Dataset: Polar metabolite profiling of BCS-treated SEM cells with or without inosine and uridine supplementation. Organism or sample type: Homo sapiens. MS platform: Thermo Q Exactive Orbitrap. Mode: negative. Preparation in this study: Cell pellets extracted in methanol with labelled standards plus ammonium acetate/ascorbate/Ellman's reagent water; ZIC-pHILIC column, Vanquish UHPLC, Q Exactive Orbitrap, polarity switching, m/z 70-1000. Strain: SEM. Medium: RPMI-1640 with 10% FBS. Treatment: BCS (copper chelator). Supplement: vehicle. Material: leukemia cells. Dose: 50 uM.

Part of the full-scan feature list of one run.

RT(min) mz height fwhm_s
3.38 201.997 1.5e6 7
3.40 416.947 1.4e6 33
3.40 155.990 1.1e6 21
3.40 122.995 1.1e6 15
3.41 88.106 1.3e6 15
3.45 88.107 1.6e6 17
3.45 175.976 1.4e6 11
3.49 176.985 1.7e6 29
3.49 140.052 1.5e6 15
3.49 215.988 1.5e6 22
3.49 173.027 1.5e6 11
3.49 126.987 1.3e6 9
3.51 146.008 1.1e6 15
3.53 261.989 1.7e6 14
3.53 217.974 1.3e6 11
3.61 213.983 1.1e6 7
3.64 170.993 1.5e6 18
3.70 178.993 1.2e6 8
3.72 813.925 1.4e6 18
3.72 146.008 1.2e6 10
3.74 261.989 1.7e6 15
3.78 156.960 1.3e6 7
3.80 197.007 1.5e6 11
3.91 154.995 1.7e6 54
3.91 80.980 9.8e5 15
3.95 309.993 1.5e6 6
3.97 175.976 1.7e6 7
3.97 198.014 1.3e6 8
3.99 151.995 1.3e6 17
4.01 217.975 1.4e6 15
4.03 98.993 1.0e6 13
4.20 310.977 1.7e6 25
4.20 205.983 1.4e6 6
4.22 197.738 1.3e6 23
4.24 217.975 1.2e6 10
4.26 201.997 1.4e6 15
4.30 78.906 1.7e6 89
4.32 258.028 1.6e6 5
4.43 205.983 1.5e6 13
4.47 201.007 1.6e6 13
